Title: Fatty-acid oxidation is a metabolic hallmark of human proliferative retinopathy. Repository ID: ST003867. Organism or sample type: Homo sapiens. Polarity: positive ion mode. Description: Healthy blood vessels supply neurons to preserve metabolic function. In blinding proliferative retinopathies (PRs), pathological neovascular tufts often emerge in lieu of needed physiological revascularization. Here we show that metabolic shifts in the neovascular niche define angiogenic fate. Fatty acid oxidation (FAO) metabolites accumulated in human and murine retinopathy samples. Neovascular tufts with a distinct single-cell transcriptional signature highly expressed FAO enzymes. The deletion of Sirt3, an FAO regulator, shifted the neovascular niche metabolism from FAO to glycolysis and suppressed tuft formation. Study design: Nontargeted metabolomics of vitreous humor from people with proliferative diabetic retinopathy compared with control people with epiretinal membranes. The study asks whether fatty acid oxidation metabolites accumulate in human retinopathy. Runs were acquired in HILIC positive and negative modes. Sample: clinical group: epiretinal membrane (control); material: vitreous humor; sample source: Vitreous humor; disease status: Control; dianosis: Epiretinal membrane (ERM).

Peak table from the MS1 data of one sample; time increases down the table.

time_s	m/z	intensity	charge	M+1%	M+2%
146	123.080	9.0e5	1	8	-
146	95.086	8.0e5	-	-	-
146	254.212	7.7e5	-	-	-
146	229.180	5.4e5	1	12	-
146	336.326	5.3e5	1	25	-
146	151.148	5.1e5	-	-	-
146	115.075	5.0e5	-	-	-
146	242.211	5.0e5	-	-	-
146	183.078	4.7e5	-	-	-
146	137.096	4.4e5	-	-	-
146	97.065	4.4e5	-	-	-
146	133.101	4.2e5	-	-	-
146	111.080	4.1e5	-	-	-
146	172.170	3.9e5	-	-	-
146	129.091	3.8e5	-	-	-
146	240.196	3.7e5	-	-	-
146	141.091	3.6e5	-	-	-
146	475.297	3.4e5	1	28	-
146	147.117	3.3e5	-	-	-
146	97.101	3.2e5	-	-	-
146	121.101	3.2e5	-	-	-
146	438.379	3.2e5	1	20	-
146	426.358	2.9e5	-	-	-
146	298.274	2.9e5	-	-	-
146	81.070	2.9e5	-	-	-
146	272.222	2.8e5	-	-	-
146	151.112	2.8e5	-	-	-
146	328.321	2.7e5	-	-	-
146	233.190	2.6e5	-	-	-
146	125.096	2.6e5	-	-	-
146	123.117	2.5e5	-	-	-
146	149.133	2.5e5	-	-	-
146	280.264	2.5e5	-	-	-
146	258.207	2.4e5	-	-	-
146	229.193	2.4e5	-	-	-
146	268.227	2.2e5	-	-	-
146	352.321	2.2e5	1	31	-
146	165.164	2.1e5	-	-	-
146	239.200	2.1e5	-	-	-
146	250.178	2.1e5	-	-	-
146	111.117	1.9e5	-	-	-
146	266.152	1.6e5	-	-	-
146	415.317	1.6e5	-	-	-
146	155.047	1.5e5	-	-	-
146	380.337	1.4e5	-	-	-
146	363.311	1.4e5	-	-	-
146	221.190	1.4e5	-	-	-
146	127.112	1.3e5	-	-	-
146	171.102	1.3e5	-	-	-
146	232.191	1.3e5	-	-	-
146	186.185	1.3e5	-	-	-
146	113.096	1.3e5	-	-	-
146	458.348	1.3e5	-	-	-
146	210.185	1.2e5	-	-	-
146	237.185	1.1e5	-	-	-
146	183.174	1.1e5	-	-	-
146	241.143	1.1e5	-	-	-
146	225.196	1.1e5	-	-	-
146	203.179	1.0e5	-	-	-
146	267.159	1.0e5	-	-	-
146	105.070	9.8e4	-	-	-
146	296.258	9.4e4	-	-	-
146	370.332	9.0e4	-	-	-
146	156.138	8.3e4	-	-	-
146	350.305	7.6e4	-	-	-
146	265.144	7.2e4	-	-	-
146	368.316	6.8e4	-	-	-
146	295.227	6.7e4	-	-	-
147	372.347	1.2e6	1	25	-
147	144.138	1.1e6	-	-	-
147	214.180	1.1e6	1	15	-
147	354.337	6.8e5	1	18	-
147	273.254	5.4e5	1	21	-
147	208.170	5.3e5	1	17	-
147	180.175	2.9e5	-	-	-
147	135.117	2.6e5	-	-	-
147	300.290	2.6e5	-	-	-
147	251.147	2.1e5	-	-	-
147	253.162	1.9e5	-	-	-
147	179.143	1.9e5	-	-	-
147	197.154	1.9e5	-	-	-
147	227.164	1.7e5	-	-	-
147	163.148	1.7e5	-	-	-
147	245.175	1.5e5	-	-	-
147	452.395	1.5e5	1	28	-
147	181.159	1.3e5	-	-	-
147	207.138	1.3e5	-	-	-
147	173.133	1.2e5	-	-	-
147	161.133	1.1e5	-	-	-
147	225.149	1.1e5	-	-	-
147	223.133	1.1e5	-	-	-
147	163.112	9.6e4	-	-	-
147	341.971	8.8e4	-	-	-
147	217.162	8.3e4	-	-	-
147	91.054	7.1e4	-	-	-
147	71.049	7.0e4	-	-	-
147	139.075	2.3e5	-	-	-
147	169.122	1.7e5	-	-	-
147	191.143	1.6e5	-	-	-
147	289.249	1.2e5	-	-	-
147	203.091	1.1e5	-	-	-
147	137.133	1.1e5	-	-	-
147	185.031	1.1e5	-	-	-
147	191.128	8.4e4	-	-	-
147	387.274	7.0e4	-	-	-
147	237.131	6.9e4	-	-	-
148	200.165	1.2e6	1	10	-
148	183.138	2.6e5	-	-	-
148	165.128	2.0e5	-	-	-
148	116.107	1.5e5	-	-	-
148	85.065	1.4e5	-	-	-
148	184.170	1.0e5	-	-	-
148	272.259	8.0e4	-	-	-
148	207.159	1.3e6	1	10	33
148	73.065	9.0e5	1	5	-
148	210.061	5.0e5	1	6	-
148	218.154	4.8e5	1	13	-
148	230.175	4.4e5	1	17	-
148	182.962	1.2e5	-	-	-
148	149.117	1.0e5	-	-	-
148	194.154	8.0e4	-	-	-
148	466.410	7.0e4	-	-	-
149	131.107	3.3e5	-	-	-
149	343.188	1.2e5	-	-	-
149	171.102	9.2e4	-	-	-
149	200.972	7.6e4	-	-	-
149	279.094	1.5e5	-	-	-
150	244.227	1.2e5	-	-	-
151	186.149	1.4e5	-	-	-
151	216.159	1.3e5	-	-	-
151	80.948	1.0e5	-	-	-
151	234.149	7.0e4	-	-	-
151	198.149	7.6e5	1	10	-
152	366.067	8.5e5	-	-	-
152	85.076	3.7e5	-	-	-
152	394.223	1.3e5	1	25	-
152	424.363	1.1e5	-	-	-
152	110.071	9.4e4	-	-	-
152	227.212	7.5e4	-	-	-
152	242.175	1.8e5	1	19	-
152	160.097	7.7e4	-	-	-
153	204.138	9.8e4	-	-	-
154	220.133	6.9e4	-	-	-
154	159.030	1.2e5	-	-	-
155	155.107	1.3e6	1	9	-
155	102.091	3.8e5	-	-	-
155	173.117	1.4e5	-	-	-
155	181.053	4.6e5	1	7	-
155	184.133	2.6e5	1	16	-
155	196.170	2.1e5	-	-	-
156	163.042	1.6e5	-	-	-
156	502.374	7.2e4	-	-	-
156	384.077	8.1e5	1	13	-
157	171.145	8.5e4	-	-	-
158	286.074	2.1e5	1	15	38
159	366.067	6.4e5	-	-	-
159	221.003	3.0e5	-	-	-
159	365.106	1.7e5	-	-	-
159	158.118	1.4e5	-	-	-
159	545.039	9.3e4	-	-	-
159	72.044	7.7e4	-	-	-
159	89.071	1.3e5	-	-	-
160	172.146	8.2e4	-	-	-
160	288.253	7.5e4	-	-	-
160	240.159	7.2e4	-	-	-
160	85.076	3.5e5	-	-	-
160	81.045	1.6e5	-	-	-
160	99.055	1.2e5	-	-	-
160	171.153	7.3e4	-	-	-
160	105.034	7.0e4	-	-	-
161	144.982	5.3e5	-	-	-
161	216.196	2.3e5	1	13	-
161	172.956	1.1e5	-	-	-
161	298.274	8.8e4	-	-	-
161	354.015	6.8e4	-	-	-
162	389.033	3.8e5	-	-	-
162	371.022	3.2e5	-	-	-
162	124.112	1.0e5	-	-	-
162	173.165	8.3e4	-	-	-
162	199.021	5.1e5	-	-	-
162	401.989	8.7e4	-	-	-
162	313.012	8.0e4	-	-	-
162	183.065	7.6e4	-	-	-
163	321.131	2.6e5	-	-	-
163	146.980	2.3e5	-	-	-
163	242.126	1.8e5	1	13	-
163	188.128	1.7e5	-	-	-
163	308.010	1.0e5	-	-	-
164	170.118	1.2e6	1	9	3
164	192.050	8.4e5	-	-	-
164	273.169	6.6e5	1	13	-
164	142.123	2.7e5	-	-	-
164	383.039	7.8e4	-	-	-
164	389.012	5.9e5	-	-	-
164	85.076	2.5e5	-	-	-
164	245.174	1.5e5	-	-	-
164	152.107	1.2e5	-	-	-
164	215.089	7.6e4	-	-	-
165	542.099	4.6e5	-	-	-
165	174.040	3.9e5	-	-	-
